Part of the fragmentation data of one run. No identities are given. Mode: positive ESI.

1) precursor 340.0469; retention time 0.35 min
71.0350,14; 73.0316,7; 88.0600,12; 90.0568,6; 105.0853,3; 177.0342,32; 179.0313,100; 181.0284,33; 232.0309,5; 234.0276,3
285.0334,5; 287.0296,9

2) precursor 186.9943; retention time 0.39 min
104.9930,100; 112.8961,26; 186.9950,24

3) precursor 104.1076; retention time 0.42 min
58.0677,45; 59.0743,3; 60.0834,52; 104.1090,100

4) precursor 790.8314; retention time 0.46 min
136.9399,21; 218.9429,21; 234.9171,45; 316.9187,87; 332.8932,56; 398.9247,16; 414.8961,43; 496.9018,59; 512.8755,65; 594.8771,84
605.5451,17; 610.8485,60; 692.8508,31; 790.8290,100

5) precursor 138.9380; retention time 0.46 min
55.0564,3; 79.0580,2; 94.9320,33; 123.0929,3; 138.9403,100

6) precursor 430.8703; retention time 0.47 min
136.9403,78; 234.9177,100; 332.8942,73; 430.8671,8

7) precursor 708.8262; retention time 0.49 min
136.9418,25; 176.8765,22; 234.9201,59; 316.9172,42; 332.8902,86; 414.8956,28; 430.8647,11; 512.8761,100; 528.8862,21; 610.8465,37
610.8582,9; 648.8256,28; 648.9926,19; 708.8193,65

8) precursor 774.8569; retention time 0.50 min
136.9410,16; 234.9125,26; 300.9283,18; 316.9182,46; 316.9322,12; 414.9014,28; 496.8960,59; 496.9162,30; 512.8699,8; 578.9075,86
594.8695,100; 676.7228,36; 676.8862,27; 714.7933,9

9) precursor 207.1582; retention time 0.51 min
59.0513,28; 73.0664,100; 89.0610,5; 99.0803,4; 119.0870,3; 131.1085,30; 135.0930,8; 138.9355,6; 146.9223,5; 147.1181,3
149.0943,7; 175.1291,9; 189.1514,3; 207.1576,62

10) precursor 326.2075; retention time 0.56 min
59.0509,3; 83.0844,4; 88.0770,10; 117.0895,2; 183.1164,2; 208.1673,3; 209.1667,8; 266.1571,6; 291.1664,3; 291.2099,1
308.2621,2; 309.1672,6; 309.2310,18; 326.2096,100

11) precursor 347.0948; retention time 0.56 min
59.0607,5; 120.9667,100; 180.0914,3; 287.0759,56

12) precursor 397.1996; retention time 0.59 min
59.0623,4; 91.0532,8; 119.0871,100; 133.0645,9; 135.0845,4; 149.0237,37; 150.0279,15; 160.9879,8; 204.1042,7; 263.1265,8
274.8386,6; 337.0953,22; 380.2144,10; 380.2400,5

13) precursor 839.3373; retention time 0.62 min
425.1349,24; 453.1674,100; 839.3376,11

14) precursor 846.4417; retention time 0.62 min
119.0869,13; 135.0816,4; 281.1395,8; 295.1182,2; 397.1997,2; 415.2111,100; 432.2378,43; 846.4399,17

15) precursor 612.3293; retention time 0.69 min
91.0569,6; 181.1019,5; 195.0365,14; 196.0383,9; 197.0418,5; 198.1282,100; 198.1840,4; 453.1678,7; 454.1752,6; 552.1368,23
552.1633,5; 595.1476,3; 595.1726,7; 612.3333,61

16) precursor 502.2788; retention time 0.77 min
70.0675,1; 88.0776,35; 119.0867,15; 135.0811,3; 281.1388,3; 295.1216,1; 415.2128,29; 500.6719,1; 502.2802,100

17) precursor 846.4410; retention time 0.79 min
119.0868,10; 135.0815,3; 281.1389,6; 415.2125,100; 432.2393,31; 846.4416,11

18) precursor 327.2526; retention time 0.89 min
59.0639,20; 77.0374,13; 151.0533,14; 152.0648,100; 153.0651,30; 168.0574,36; 215.0258,84; 228.0947,53; 233.0297,42; 251.0517,18
253.2271,12; 266.9750,18; 310.2076,39; 310.2449,13

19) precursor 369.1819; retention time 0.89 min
83.0507,9; 85.0302,3; 147.1158,7; 175.0109,9; 213.2034,3; 227.0478,4; 257.0580,16; 308.9635,3; 309.1657,7; 309.2228,2
313.1211,100; 334.2742,4; 351.2636,7; 369.1830,71

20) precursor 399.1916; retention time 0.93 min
83.0495,6; 119.0849,38; 175.0121,6; 199.0755,18; 214.9539,6; 227.0458,17; 235.1484,15; 256.9648,39; 287.0682,15; 299.1587,5
338.9703,73; 339.2366,7; 343.1319,100; 399.1967,54

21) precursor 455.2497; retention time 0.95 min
59.0626,29; 275.1610,3; 282.2881,2; 283.2833,6; 293.0032,2; 335.0489,4; 335.1847,3; 350.2982,3; 420.2510,2; 437.8724,2
438.2594,2; 438.3510,2; 455.2558,100

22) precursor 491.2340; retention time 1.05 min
59.0624,22; 116.9666,5; 195.0350,15; 195.1232,3; 311.1953,4; 368.8474,5; 371.2164,8; 377.3224,21; 392.9122,5; 430.8540,6
431.1601,7; 432.2122,13; 435.2388,5; 491.2290,100

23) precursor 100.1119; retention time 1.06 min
53.0420,4; 55.0573,100; 83.0875,77; 100.1140,53

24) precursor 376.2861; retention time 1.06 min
83.0878,10; 83.1011,6; 100.1137,77; 255.9679,6; 256.1124,6; 256.9645,100; 267.2319,17; 267.2658,8; 315.9985,20; 341.2716,77
341.3035,31; 359.1838,13; 359.2772,31; 359.3127,18

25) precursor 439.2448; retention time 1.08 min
149.0264,19; 214.9611,97; 232.9630,16; 256.9544,24; 256.9714,65; 258.9639,82; 272.9731,17; 318.9601,100; 379.0548,40; 379.1743,10
439.2506,64

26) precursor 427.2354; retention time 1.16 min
59.0623,64; 100.1115,10; 133.0955,4; 285.2422,6; 285.2565,6; 286.2437,26; 320.9135,8; 324.3226,5; 337.8651,5; 367.1828,4
367.2453,18; 409.3167,5; 410.2910,5; 427.2342,100

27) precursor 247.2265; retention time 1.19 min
57.0746,29; 71.0870,9; 85.1048,26; 89.0621,7; 104.9936,4; 107.0729,47; 141.1615,8; 142.1004,17; 152.0737,4; 158.0159,9
159.0866,13; 169.9640,9; 230.1485,38; 247.2301,100

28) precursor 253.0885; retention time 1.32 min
59.0629,33; 114.9521,2; 116.9675,56; 134.9783,6; 195.0362,100; 253.0900,14

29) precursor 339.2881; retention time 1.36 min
59.0630,4; 69.0765,7; 98.9758,25; 158.9963,44; 159.0320,8; 177.8738,9; 180.9806,5; 214.9572,6; 219.0234,25; 219.0523,16
247.2451,5; 256.9617,48; 279.0315,7; 339.2889,100

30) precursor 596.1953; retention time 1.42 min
117.0110,5; 359.0793,5; 415.1428,7; 467.0403,3; 493.0921,7; 523.1022,45; 579.1640,100; 596.1923,24

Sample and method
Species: Mus musculus
Material: sciatic nerve
Time: 36 weeks of age
Genotype: wild type
Strain: BKS (C57BLKS/J)
Treatment: high-fat diet (54% kcal lard)
Method: QTOF positive mode
Study: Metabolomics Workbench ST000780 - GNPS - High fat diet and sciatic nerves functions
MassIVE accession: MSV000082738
